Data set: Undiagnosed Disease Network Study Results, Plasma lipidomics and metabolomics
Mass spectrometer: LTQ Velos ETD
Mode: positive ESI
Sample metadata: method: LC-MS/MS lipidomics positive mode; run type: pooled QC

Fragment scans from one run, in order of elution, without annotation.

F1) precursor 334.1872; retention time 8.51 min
[
97.0851 | 246,
99.0548 | 144,
109.1466 | 173,
111.1234 | 97,
113.1023 | 180,
115.0422 | 107,
131.0526 | 101,
149.1530 | 131,
155.0840 | 118,
167.0677 | 122,
169.0685 | 266,
171.2191 | 186,
215.2211 | 109,
274.2194 | 103,
298.3262 | 123,
299.1964 | 229,
316.2220 | 717,
317.1358 | 1000
]

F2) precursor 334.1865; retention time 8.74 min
[
97.0871 | 318,
99.0563 | 185,
101.0977 | 259,
109.1260 | 100,
111.1364 | 97,
113.1050 | 120,
115.0701 | 244,
123.0032 | 106,
141.1341 | 97,
149.0267 | 153,
157.1003 | 263,
167.1770 | 147,
169.0887 | 159,
171.1364 | 244,
215.0512 | 228,
299.1669 | 223,
316.1634 | 650,
317.1233 | 1000
]

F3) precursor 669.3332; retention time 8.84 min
[
181.0266 | 44,
245.0945 | 30,
283.1106 | 48,
313.1209 | 124,
339.1734 | 22,
369.1836 | 572,
383.2000 | 22,
557.2085 | 325,
613.2711 | 1000,
669.3334 | 840
]

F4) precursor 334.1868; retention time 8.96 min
[
97.0222 | 252,
99.0816 | 182,
101.0782 | 260,
109.1459 | 109,
113.0690 | 265,
131.0784 | 69,
149.0906 | 192,
157.0957 | 144,
167.1861 | 66,
169.1150 | 161,
171.1041 | 203,
204.1906 | 90,
215.2449 | 174,
257.0893 | 110,
274.2937 | 69,
299.2043 | 144,
316.2468 | 475,
317.1597 | 1000
]

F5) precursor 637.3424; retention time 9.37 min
[
353.2214 | 109,
525.2756 | 45,
581.3122 | 1000,
619.4453 | 22
]

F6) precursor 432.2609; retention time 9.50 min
[
141.0740 | 41,
189.1624 | 39,
283.3022 | 53,
319.1162 | 53,
320.9752 | 53,
323.0350 | 41,
333.1785 | 41,
345.1949 | 76,
373.2837 | 109,
375.2773 | 82,
387.2231 | 84,
389.3446 | 46,
397.2739 | 150,
398.1771 | 52,
405.4611 | 52,
414.4064 | 78,
415.3111 | 1000,
416.2798 | 550
]

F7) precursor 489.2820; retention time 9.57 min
[
283.1096 | 91,
329.2708 | 73,
359.2399 | 84,
369.2708 | 68,
389.3719 | 63,
401.2409 | 177,
415.3143 | 79,
429.2517 | 223,
431.3396 | 170,
443.2759 | 132,
445.3277 | 130,
453.3376 | 165,
454.3139 | 154,
457.3882 | 81,
470.6654 | 222,
471.3618 | 1000,
472.3172 | 551,
480.8448 | 476
]

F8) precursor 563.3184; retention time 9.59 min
[
319.1757 | 110,
417.3098 | 108,
433.3251 | 344,
449.1613 | 153,
475.3123 | 135,
501.4314 | 124,
503.3888 | 545,
504.2928 | 165,
505.3361 | 225,
517.4327 | 103,
519.3630 | 101,
526.5042 | 215,
527.4424 | 199,
528.3569 | 137,
544.5756 | 756,
545.4202 | 1000,
546.2655 | 359,
557.4420 | 220
]

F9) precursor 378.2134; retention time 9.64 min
[
97.0703 | 410,
99.0247 | 541,
101.0931 | 231,
109.0301 | 107,
111.0863 | 226,
113.1162 | 218,
115.0712 | 334,
123.1162 | 202,
141.0940 | 184,
155.0873 | 116,
157.0950 | 419,
248.1449 | 291,
315.2736 | 109,
318.3002 | 244,
343.2455 | 225,
359.2467 | 170,
360.2732 | 865,
361.2863 | 1000
]

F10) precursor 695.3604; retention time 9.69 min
[
449.2452 | 273,
451.3230 | 295,
453.3416 | 233,
463.2661 | 248,
505.3706 | 271,
565.3868 | 499,
575.4524 | 264,
597.4968 | 277,
607.4803 | 395,
621.2136 | 256,
635.4571 | 787,
637.5339 | 452,
650.8473 | 239,
659.4894 | 232,
663.5359 | 270,
676.6526 | 330,
677.5021 | 1000,
678.5927 | 398
]

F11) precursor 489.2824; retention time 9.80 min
[
329.2534 | 70,
359.2242 | 87,
361.2850 | 69,
377.0922 | 160,
389.3708 | 82,
401.2836 | 172,
415.2241 | 137,
429.3097 | 267,
431.2467 | 376,
443.2582 | 126,
445.1912 | 258,
453.3965 | 132,
454.2728 | 108,
457.2199 | 74,
470.4361 | 117,
471.3860 | 1000,
472.3104 | 473,
480.9042 | 246
]

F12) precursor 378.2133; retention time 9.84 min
[
85.0630 | 115,
99.1098 | 677,
113.1040 | 333,
115.1464 | 326,
123.0573 | 325,
141.1799 | 146,
151.0785 | 101,
157.1555 | 361,
159.0805 | 127,
194.9730 | 159,
248.2017 | 303,
315.2428 | 146,
318.2411 | 238,
320.2741 | 101,
342.3231 | 125,
343.2122 | 361,
360.3025 | 925,
361.1899 | 1000
]

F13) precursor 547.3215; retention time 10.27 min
[
303.2588 | 45,
361.0518 | 43,
417.2484 | 179,
431.2432 | 44,
433.1512 | 59,
443.2605 | 56,
447.3157 | 44,
459.2824 | 108,
470.4796 | 44,
485.2685 | 56,
487.2514 | 228,
488.4680 | 46,
489.3165 | 134,
511.4134 | 110,
512.2546 | 90,
528.4776 | 281,
529.4430 | 1000,
530.3354 | 385
]

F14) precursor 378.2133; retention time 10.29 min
[
97.0707 | 554,
98.9783 | 424,
101.0726 | 192,
111.1140 | 163,
113.0535 | 230,
115.1204 | 424,
123.0561 | 171,
141.1514 | 290,
157.0820 | 368,
231.1529 | 126,
248.1425 | 274,
290.2739 | 140,
318.1586 | 295,
342.3397 | 139,
343.2738 | 221,
359.3780 | 171,
360.2765 | 1000,
361.2484 | 790
]

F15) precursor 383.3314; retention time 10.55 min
[
123.1012 | 162,
137.0304 | 101,
157.0846 | 98,
163.1348 | 93,
181.0825 | 58,
209.1297 | 65,
211.2048 | 64,
239.1944 | 66,
247.2572 | 97,
251.1424 | 89,
253.1293 | 226,
295.1366 | 221,
309.2142 | 97,
323.1664 | 217,
325.1667 | 68,
337.2780 | 151,
347.2128 | 96,
365.2315 | 1000
]

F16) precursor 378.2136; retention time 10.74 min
[
97.0450 | 425,
99.0205 | 618,
101.0843 | 282,
113.0402 | 389,
115.0945 | 432,
123.1324 | 339,
141.0183 | 215,
142.1023 | 108,
155.0530 | 140,
157.1319 | 357,
248.1816 | 246,
289.8235 | 153,
318.1801 | 293,
319.1894 | 121,
343.1461 | 224,
359.2823 | 300,
360.2357 | 948,
361.1436 | 1000
]

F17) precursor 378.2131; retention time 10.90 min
[
97.0862 | 259,
99.0980 | 443,
101.0812 | 188,
111.0535 | 169,
113.1185 | 234,
115.0597 | 305,
123.1235 | 227,
141.0891 | 192,
155.1700 | 104,
157.0398 | 374,
159.1337 | 97,
248.0847 | 255,
318.0731 | 215,
334.2470 | 101,
343.2024 | 154,
359.3514 | 154,
360.2824 | 824,
361.2588 | 1000
]

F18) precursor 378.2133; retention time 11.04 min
[
97.1311 | 419,
99.0806 | 708,
101.0632 | 293,
109.1465 | 119,
111.0891 | 300,
113.0617 | 355,
115.0487 | 333,
123.0396 | 288,
151.1785 | 132,
157.0918 | 432,
248.0652 | 284,
290.0049 | 123,
318.2207 | 242,
332.3819 | 121,
343.2356 | 201,
359.2251 | 127,
360.3159 | 1000,
361.2122 | 863
]

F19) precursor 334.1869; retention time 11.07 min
[
99.0450 | 195,
101.0991 | 257,
109.0244 | 117,
115.1108 | 149,
123.0960 | 73,
141.1680 | 107,
149.0394 | 104,
157.1409 | 196,
167.1707 | 120,
169.1392 | 227,
179.1723 | 83,
215.2705 | 181,
274.1001 | 107,
276.2357 | 65,
288.1875 | 81,
299.1773 | 226,
316.2451 | 536,
317.1295 | 1000
]

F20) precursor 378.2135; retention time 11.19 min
[
95.0584 | 125,
97.0714 | 336,
99.0866 | 565,
101.0788 | 208,
111.1271 | 185,
113.1053 | 276,
115.0601 | 320,
123.0944 | 207,
139.1210 | 122,
141.0895 | 208,
157.0274 | 366,
171.1992 | 134,
248.2292 | 271,
290.2981 | 127,
318.1090 | 284,
343.0124 | 535,
360.3311 | 1000,
361.2692 | 839
]

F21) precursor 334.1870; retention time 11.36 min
[
97.1332 | 214,
99.0978 | 163,
101.0521 | 373,
109.1291 | 133,
111.0753 | 95,
113.0931 | 228,
115.0529 | 282,
149.0755 | 235,
157.0594 | 165,
169.2113 | 150,
171.1034 | 249,
203.1901 | 96,
215.1803 | 202,
274.1882 | 119,
288.2394 | 91,
299.1648 | 184,
316.2472 | 602,
317.1327 | 1000
]

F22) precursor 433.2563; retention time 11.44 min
[
293.1607 | 94,
303.1726 | 90,
311.3662 | 116,
313.3347 | 148,
318.9369 | 116,
321.0939 | 118,
322.9773 | 110,
333.2915 | 87,
345.3210 | 94,
373.1911 | 286,
375.3429 | 181,
387.2850 | 101,
397.2652 | 197,
398.2357 | 128,
414.4548 | 189,
415.3233 | 1000,
416.2657 | 985,
424.8146 | 101
]

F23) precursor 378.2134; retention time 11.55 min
[
95.1141 | 125,
97.1125 | 386,
101.1267 | 322,
111.0433 | 187,
113.0447 | 327,
115.0983 | 294,
123.1437 | 304,
140.9669 | 141,
155.1494 | 127,
157.1329 | 512,
248.2137 | 237,
290.2233 | 169,
318.2321 | 141,
319.2173 | 112,
332.3072 | 150,
343.2189 | 227,
360.2693 | 709,
361.1902 | 1000
]

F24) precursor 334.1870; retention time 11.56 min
[
99.1109 | 199,
113.1250 | 201,
115.0772 | 210,
123.1333 | 130,
149.0805 | 130,
155.1068 | 92,
157.1741 | 151,
167.0958 | 209,
169.1395 | 261,
171.0959 | 271,
215.1177 | 298,
225.1232 | 77,
271.1439 | 83,
274.1601 | 107,
299.3515 | 201,
306.1642 | 126,
316.2422 | 693,
317.1347 | 1000
]

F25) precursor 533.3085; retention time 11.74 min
[
343.2253 | 71,
361.3281 | 61,
403.2939 | 175,
413.2965 | 69,
417.4063 | 87,
419.3181 | 75,
445.2448 | 186,
459.3152 | 60,
473.3001 | 292,
475.3480 | 151,
487.4491 | 65,
489.2814 | 92,
497.4241 | 241,
498.2783 | 85,
514.6036 | 120,
515.4709 | 1000,
516.3616 | 281,
524.9139 | 271
]

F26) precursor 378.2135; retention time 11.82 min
[
97.0201 | 332,
99.0644 | 601,
101.0359 | 213,
111.1336 | 266,
113.0756 | 303,
115.1302 | 440,
123.0999 | 280,
131.0640 | 134,
141.0312 | 253,
157.0816 | 397,
195.1656 | 152,
248.1690 | 269,
318.1694 | 287,
319.2185 | 142,
342.2759 | 172,
343.2167 | 220,
360.2844 | 923,
361.2190 | 1000
]

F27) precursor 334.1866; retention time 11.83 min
[
97.0541 | 183,
99.0576 | 173,
109.0737 | 141,
113.0674 | 197,
115.0372 | 174,
123.0735 | 103,
139.0850 | 80,
149.0902 | 143,
155.1205 | 83,
157.0988 | 109,
167.1814 | 118,
169.1285 | 155,
171.1695 | 207,
215.1422 | 187,
274.2418 | 137,
299.1032 | 256,
316.2314 | 557,
317.1799 | 1000
]

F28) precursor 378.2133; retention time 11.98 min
[
95.1260 | 144,
97.1148 | 300,
99.0945 | 415,
100.9987 | 162,
111.0545 | 217,
113.0430 | 359,
115.1154 | 392,
141.0646 | 189,
157.0588 | 428,
181.0674 | 126,
195.1546 | 163,
248.1983 | 267,
301.2209 | 108,
318.1211 | 210,
343.0043 | 216,
359.2943 | 237,
360.3638 | 1000,
361.1881 | 717
]

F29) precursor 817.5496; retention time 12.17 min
[
219.1656 | 74,
576.2990 | 663,
631.0726 | 28,
632.3110 | 1000,
632.9916 | 32,
687.7593 | 43,
688.4489 | 213
]

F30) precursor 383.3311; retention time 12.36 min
[
123.0893 | 83,
137.0878 | 72,
157.1617 | 62,
181.0135 | 56,
193.0859 | 60,
239.2884 | 74,
247.2396 | 103,
253.1432 | 203,
267.2473 | 60,
281.2914 | 63,
295.1863 | 147,
309.1812 | 84,
323.2090 | 220,
325.3330 | 54,
337.3368 | 105,
347.3480 | 89,
355.4332 | 59,
365.3370 | 1000
]

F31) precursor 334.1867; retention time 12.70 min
[
97.0266 | 203,
99.0909 | 141,
109.0757 | 192,
111.0838 | 108,
113.0748 | 206,
115.1446 | 208,
131.1215 | 104,
149.0508 | 164,
157.0900 | 130,
167.1697 | 180,
169.2208 | 264,
171.0807 | 334,
203.1541 | 97,
204.1330 | 104,
215.2428 | 120,
299.2094 | 191,
316.2831 | 713,
317.1165 | 1000
]

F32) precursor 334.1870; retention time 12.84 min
[
97.0795 | 364,
99.0760 | 152,
109.0952 | 103,
111.1373 | 88,
113.1059 | 226,
115.0800 | 234,
123.1623 | 110,
157.0423 | 179,
167.1363 | 137,
169.1072 | 262,
171.1688 | 282,
204.1178 | 112,
215.2068 | 187,
274.2420 | 120,
298.3319 | 100,
299.2310 | 142,
316.1599 | 620,
317.1186 | 1000
]

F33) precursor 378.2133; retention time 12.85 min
[
98.9991 | 499,
109.0547 | 192,
111.1287 | 313,
113.1029 | 281,
123.0779 | 319,
141.1580 | 264,
157.1082 | 452,
195.2457 | 214,
248.2679 | 278,
290.1731 | 129,
311.2886 | 105,
315.2761 | 120,
318.2536 | 296,
342.4030 | 193,
343.1967 | 307,
359.2899 | 255,
360.2834 | 1000,
361.2940 | 857
]

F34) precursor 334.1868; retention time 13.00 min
[
97.0312 | 343,
99.0089 | 190,
101.1150 | 300,
111.0244 | 165,
113.1088 | 201,
115.1534 | 159,
123.1076 | 169,
141.1811 | 125,
149.0788 | 264,
157.0033 | 267,
169.0848 | 279,
171.1388 | 215,
215.0837 | 174,
256.9987 | 135,
274.2485 | 215,
299.0651 | 264,
316.1803 | 594,
317.1549 | 1000
]

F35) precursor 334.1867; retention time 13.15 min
[
97.0550 | 306,
99.0679 | 140,
101.0761 | 258,
109.1507 | 121,
111.1122 | 115,
113.1393 | 267,
123.1468 | 138,
149.0596 | 186,
157.0736 | 268,
167.1084 | 142,
169.0362 | 330,
171.1631 | 295,
215.0521 | 245,
257.1860 | 126,
298.2549 | 124,
299.0873 | 177,
316.1881 | 621,
317.1863 | 1000
]

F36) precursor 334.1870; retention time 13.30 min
[
97.0612 | 398,
98.9993 | 156,
101.1112 | 210,
111.0963 | 140,
113.1003 | 187,
115.0573 | 209,
123.0866 | 140,
125.1050 | 105,
149.1034 | 127,
157.1300 | 147,
167.1407 | 120,
169.1526 | 311,
171.0626 | 213,
215.1049 | 180,
274.2549 | 120,
299.2170 | 215,
316.1690 | 611,
317.1345 | 1000
]

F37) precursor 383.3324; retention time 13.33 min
[
123.0050 | 98,
137.1026 | 114,
157.1645 | 90,
163.1812 | 98,
193.1886 | 77,
211.1815 | 68,
239.1005 | 87,
251.1666 | 78,
253.1058 | 205,
267.1363 | 67,
271.1565 | 57,
295.1651 | 224,
309.1964 | 81,
323.1993 | 200,
325.1895 | 72,
337.3016 | 94,
347.2383 | 126,
365.2513 | 1000
]

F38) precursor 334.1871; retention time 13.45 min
[
97.1324 | 227,
101.0914 | 170,
113.1359 | 194,
115.0338 | 209,
123.1351 | 106,
141.0399 | 120,
149.0792 | 195,
155.1537 | 80,
157.0822 | 145,
167.1382 | 117,
169.1100 | 241,
171.1326 | 293,
203.1710 | 105,
215.2287 | 177,
271.2178 | 114,
299.2325 | 181,
316.2465 | 561,
317.1445 | 1000
]

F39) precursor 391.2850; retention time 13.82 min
[
99.0989 | 116,
111.1282 | 62,
113.0796 | 407,
114.0677 | 167,
149.0229 | 1000,
150.0269 | 568,
167.0273 | 181,
168.0005 | 100,
195.1007 | 62,
261.2034 | 120,
262.0990 | 170,
279.1142 | 564,
280.1673 | 970,
332.2217 | 77,
357.2847 | 125,
373.4120 | 99,
374.3197 | 313,
375.2038 | 496
]

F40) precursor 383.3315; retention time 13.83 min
[
123.0234 | 94,
137.0369 | 110,
157.0560 | 88,
163.1172 | 95,
195.0976 | 63,
209.1111 | 73,
237.1337 | 71,
239.1917 | 88,
247.3027 | 96,
251.2435 | 64,
253.1917 | 223,
295.1696 | 194,
309.1261 | 67,
311.1682 | 69,
323.1685 | 208,
337.1649 | 106,
347.1987 | 86,
365.2517 | 1000
]

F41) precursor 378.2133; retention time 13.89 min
[
95.0724 | 105,
101.1389 | 243,
111.0651 | 271,
113.1288 | 275,
115.0337 | 325,
123.0939 | 218,
125.1073 | 140,
141.0846 | 240,
155.1741 | 141,
157.0035 | 430,
195.0891 | 172,
248.1578 | 320,
318.2920 | 221,
342.2914 | 222,
343.3060 | 225,
359.3755 | 147,
360.2714 | 1000,
361.2809 | 905
]

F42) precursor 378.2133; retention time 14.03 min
[
95.0796 | 156,
97.0737 | 385,
99.0445 | 437,
111.0978 | 228,
113.0737 | 262,
115.0573 | 454,
123.1293 | 223,
141.1196 | 160,
155.1399 | 120,
157.1360 | 412,
195.2086 | 148,
248.1894 | 283,
318.2383 | 199,
319.3272 | 126,
343.2405 | 253,
359.3759 | 148,
360.2825 | 1000,
361.2702 | 967
]

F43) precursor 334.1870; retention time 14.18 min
[
101.1302 | 279,
109.1278 | 149,
113.0850 | 141,
123.1587 | 87,
125.1185 | 83,
149.1260 | 230,
157.1463 | 288,
167.1517 | 164,
169.1038 | 266,
171.0960 | 280,
204.2460 | 110,
215.1380 | 255,
257.2112 | 87,
274.2446 | 136,
298.3510 | 89,
299.2196 | 236,
316.3013 | 681,
317.1929 | 1000
]

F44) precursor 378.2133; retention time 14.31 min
[
99.0082 | 706,
101.1125 | 204,
111.0800 | 222,
113.0684 | 349,
114.0630 | 479,
115.0746 | 448,
123.0457 | 294,
141.1487 | 149,
155.0602 | 153,
157.1166 | 432,
159.1600 | 144,
231.1315 | 138,
248.2184 | 259,
318.2193 | 193,
343.2556 | 236,
359.2860 | 180,
360.2323 | 779,
361.2451 | 1000
]

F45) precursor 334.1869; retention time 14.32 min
[
97.1118 | 328,
99.1097 | 146,
109.0733 | 129,
111.1380 | 185,
113.0455 | 162,
115.1370 | 209,
130.9765 | 115,
140.9641 | 95,
149.0499 | 217,
157.1404 | 185,
167.0536 | 118,
169.1148 | 208,
171.1058 | 368,
204.0457 | 104,
274.2356 | 152,
299.3277 | 148,
316.2475 | 549,
317.1932 | 1000
]

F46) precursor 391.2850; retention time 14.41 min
[
99.1024 | 140,
113.0357 | 445,
114.0830 | 104,
149.0008 | 1000,
149.9818 | 540,
157.0801 | 137,
166.9828 | 223,
168.0390 | 101,
261.1668 | 145,
262.0802 | 189,
279.1900 | 435,
280.1438 | 988,
341.1425 | 71,
357.3295 | 97,
373.4376 | 106,
374.3051 | 421,
375.1899 | 435,
391.2799 | 995
]

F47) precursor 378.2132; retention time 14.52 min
[
97.1231 | 336,
99.0162 | 583,
101.0453 | 189,
109.1457 | 103,
111.1128 | 252,
113.0171 | 231,
115.0583 | 435,
123.0838 | 164,
141.1280 | 234,
142.1608 | 119,
157.1315 | 462,
195.2215 | 123,
248.2155 | 310,
318.1747 | 171,
343.1807 | 218,
359.2570 | 161,
360.2504 | 829,
361.2507 | 1000
]

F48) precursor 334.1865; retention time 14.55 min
[
99.1347 | 167,
109.1505 | 157,
111.0615 | 112,
113.0736 | 272,
115.1359 | 164,
141.1609 | 78,
155.1786 | 71,
157.0041 | 271,
167.1082 | 130,
169.1951 | 178,
171.1588 | 249,
187.2039 | 86,
215.1154 | 237,
257.1404 | 77,
276.2108 | 80,
299.0225 | 212,
316.1601 | 676,
317.1696 | 1000
]

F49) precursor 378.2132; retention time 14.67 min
[
97.1268 | 252,
99.0776 | 502,
101.0392 | 207,
111.0754 | 247,
113.0537 | 277,
115.0788 | 350,
123.0794 | 325,
141.0370 | 228,
157.1287 | 405,
248.1592 | 255,
318.0450 | 362,
319.1804 | 130,
320.1737 | 127,
332.3460 | 118,
342.3191 | 148,
343.1835 | 233,
360.2995 | 1000,
361.1910 | 896
]

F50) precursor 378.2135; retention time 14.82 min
[
97.0494 | 304,
99.1116 | 408,
101.0445 | 183,
111.1250 | 206,
113.1363 | 163,
115.0355 | 422,
123.1181 | 193,
139.0362 | 141,
141.1257 | 232,
157.0776 | 350,
248.0666 | 267,
315.1621 | 92,
318.2699 | 180,
336.3643 | 96,
343.2735 | 301,
359.4240 | 118,
360.3456 | 1000,
361.2039 | 867
]

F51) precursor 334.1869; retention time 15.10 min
[
97.1174 | 221,
99.1141 | 257,
113.1244 | 177,
115.0442 | 157,
131.0920 | 96,
139.0883 | 116,
149.0963 | 139,
157.0371 | 245,
165.1419 | 96,
167.1376 | 146,
169.1543 | 192,
171.1284 | 243,
204.1674 | 109,
215.1716 | 235,
274.1995 | 179,
299.2629 | 233,
316.1894 | 467,
317.2007 | 1000
]

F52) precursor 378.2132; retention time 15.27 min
[
85.0837 | 135,
97.0284 | 261,
99.0539 | 644,
111.1460 | 228,
113.0311 | 312,
115.0527 | 340,
123.0720 | 173,
139.1680 | 155,
141.0964 | 196,
142.0792 | 144,
157.0939 | 336,
248.1926 | 229,
315.2129 | 125,
318.2565 | 377,
343.2301 | 174,
359.3232 | 190,
360.2599 | 1000,
361.2652 | 924
]

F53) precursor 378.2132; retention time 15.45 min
[
95.1341 | 171,
97.0705 | 436,
99.0171 | 581,
111.0797 | 179,
113.0353 | 274,
115.0620 | 309,
123.1520 | 329,
141.1675 | 254,
157.1167 | 595,
159.1107 | 180,
171.1283 | 168,
248.1998 | 230,
318.1996 | 230,
332.3228 | 172,
342.9659 | 379,
359.4276 | 184,
360.3198 | 981,
361.3567 | 1000
]

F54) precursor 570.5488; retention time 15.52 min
[
123.1389 | 56,
135.1221 | 90,
137.0808 | 41,
149.1474 | 52,
225.1788 | 450,
254.2837 | 192,
272.2944 | 1000,
311.2904 | 85,
328.3038 | 169,
371.2156 | 38,
496.5147 | 126,
514.6136 | 41,
552.6313 | 104,
553.4437 | 528
]

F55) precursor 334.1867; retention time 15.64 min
[
99.0819 | 180,
101.0668 | 354,
109.1069 | 131,
113.0291 | 257,
115.0291 | 285,
123.1224 | 101,
149.0775 | 218,
157.1313 | 103,
167.0896 | 150,
169.1057 | 245,
171.1321 | 277,
215.1706 | 142,
271.1119 | 82,
274.1445 | 122,
298.2618 | 83,
299.0807 | 175,
316.2820 | 577,
317.2414 | 1000
]

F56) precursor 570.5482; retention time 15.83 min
[
123.0880 | 47,
135.1159 | 82,
137.1559 | 41,
207.2075 | 49,
225.1865 | 425,
254.2805 | 174,
271.3028 | 66,
272.2849 | 1000,
328.3219 | 167,
496.5494 | 142,
514.3138 | 211,
553.5023 | 116
]

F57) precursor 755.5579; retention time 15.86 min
[
184.0740 | 1000,
185.0777 | 118,
272.2976 | 27,
359.3297 | 22,
570.5491 | 727,
638.4536 | 39,
697.5272 | 21,
755.5488 | 24
]

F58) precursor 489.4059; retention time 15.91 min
[
269.2430 | 38,
317.1630 | 95,
327.2277 | 45,
328.3907 | 78,
359.2178 | 51,
377.1060 | 142,
401.3819 | 51,
407.1349 | 44,
429.3674 | 230,
431.3215 | 1000,
445.2673 | 53,
447.4132 | 397,
453.4842 | 71,
454.3377 | 136,
470.4817 | 52,
471.3595 | 492,
472.3087 | 350,
480.8165 | 174
]

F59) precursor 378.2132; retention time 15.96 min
[
97.0323 | 369,
99.0270 | 411,
101.0819 | 242,
111.1083 | 186,
113.0802 | 168,
115.1320 | 383,
139.1223 | 115,
141.1559 | 206,
157.1982 | 525,
231.2269 | 149,
248.2089 | 263,
290.1793 | 138,
318.2882 | 154,
334.3466 | 117,
343.2245 | 154,
359.3435 | 164,
360.2709 | 1000,
361.1671 | 925
]

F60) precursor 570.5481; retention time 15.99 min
[
121.1094 | 35,
135.1063 | 68,
137.1802 | 40,
149.1901 | 50,
207.2054 | 42,
225.2378 | 453,
272.3206 | 1000,
328.3485 | 165,
496.5771 | 119,
514.5389 | 43,
553.5330 | 82
]

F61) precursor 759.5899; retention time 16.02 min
[
184.0616 | 269,
281.0119 | 369,
341.3866 | 215,
430.2137 | 301,
441.3759 | 255,
503.2112 | 360,
504.2400 | 312,
505.1804 | 242,
574.5571 | 255,
618.6707 | 324,
629.4484 | 432,
671.5036 | 343,
699.5477 | 691,
700.5630 | 626,
701.5220 | 345,
729.4858 | 206,
741.6219 | 1000,
742.6293 | 262
]

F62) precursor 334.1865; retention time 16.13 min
[
99.0846 | 138,
101.0308 | 175,
109.0822 | 104,
113.0683 | 149,
121.0395 | 78,
141.1230 | 126,
149.0693 | 178,
155.1599 | 107,
157.0718 | 169,
167.1085 | 143,
169.1551 | 128,
171.1817 | 220,
215.1141 | 407,
276.1652 | 96,
298.0461 | 93,
299.1193 | 212,
316.1885 | 711,
317.2054 | 1000
]

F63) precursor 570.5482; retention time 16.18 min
[
123.1148 | 53,
135.1596 | 81,
149.1630 | 49,
215.1240 | 69,
225.2171 | 490,
254.2478 | 199,
271.3121 | 89,
272.3165 | 921,
311.2977 | 122,
328.3799 | 161,
371.2635 | 76,
496.5162 | 137,
510.2527 | 62,
512.4109 | 48,
514.5604 | 47,
535.2978 | 80,
552.4310 | 257,
553.4303 | 1000
]

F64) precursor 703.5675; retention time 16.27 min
[
184.1196 | 1000,
185.0566 | 214,
186.0377 | 45,
684.6393 | 111,
685.6370 | 71
]

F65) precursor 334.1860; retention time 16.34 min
[
97.1164 | 347,
99.1274 | 168,
101.1409 | 357,
111.1192 | 132,
113.1029 | 305,
115.1415 | 133,
149.1102 | 150,
157.1280 | 193,
167.1364 | 156,
169.1718 | 273,
171.1719 | 283,
215.0789 | 295,
257.1750 | 134,
274.3254 | 137,
298.2701 | 126,
299.2077 | 251,
316.3468 | 512,
317.1990 | 1000
]

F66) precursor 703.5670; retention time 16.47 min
[
184.0653 | 1000,
185.0502 | 247,
186.0570 | 78,
645.4355 | 21,
671.4562 | 30,
684.5678 | 57,
685.6147 | 118,
686.5967 | 26
]

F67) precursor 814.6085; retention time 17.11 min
[
137.8544 | 23,
146.9823 | 402,
147.1559 | 23,
170.2227 | 22,
184.0740 | 583,
241.1818 | 23,
290.2860 | 23,
427.2232 | 41,
485.5931 | 20,
513.2389 | 64,
602.7344 | 26,
609.4891 | 211,
631.4713 | 1000,
638.2893 | 20,
653.3698 | 21,
655.7880 | 22,
669.7387 | 25,
755.4653 | 134
]

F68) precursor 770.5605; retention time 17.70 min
[
184.0610 | 1000,
185.0307 | 203,
186.0549 | 47,
645.5607 | 73,
646.5457 | 116,
710.5837 | 26
]

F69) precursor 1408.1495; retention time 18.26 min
[
685.6573 | 25,
686.6741 | 28,
703.7519 | 894,
704.6278 | 1000,
705.5555 | 225,
717.6528 | 36,
718.6630 | 44,
886.7631 | 582,
887.6996 | 771,
888.6450 | 220
]

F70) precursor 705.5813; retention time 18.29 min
[
125.0000 | 34,
184.0738 | 1000,
185.0773 | 246,
186.0780 | 102
]

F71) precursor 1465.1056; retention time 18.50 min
[
732.6688 | 1000,
733.6206 | 818,
746.6593 | 161,
747.6761 | 135,
915.7363 | 61,
916.7668 | 61,
1406.1317 | 41
]

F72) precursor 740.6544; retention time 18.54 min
[
184.0577 | 1000,
185.0658 | 247,
186.0891 | 79,
599.5875 | 51,
681.6398 | 21,
710.9164 | 66,
721.7962 | 31,
722.7108 | 124
]

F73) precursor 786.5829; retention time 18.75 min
[
125.0002 | 42,
164.0090 | 24,
184.0740 | 1000,
185.0776 | 381,
186.0783 | 361,
187.0817 | 75,
623.5059 | 20,
645.4870 | 61
]

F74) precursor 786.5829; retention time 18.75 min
[
184.0582 | 1000,
185.0763 | 455,
186.0690 | 372,
187.1298 | 71,
645.5828 | 255,
743.5735 | 336
]
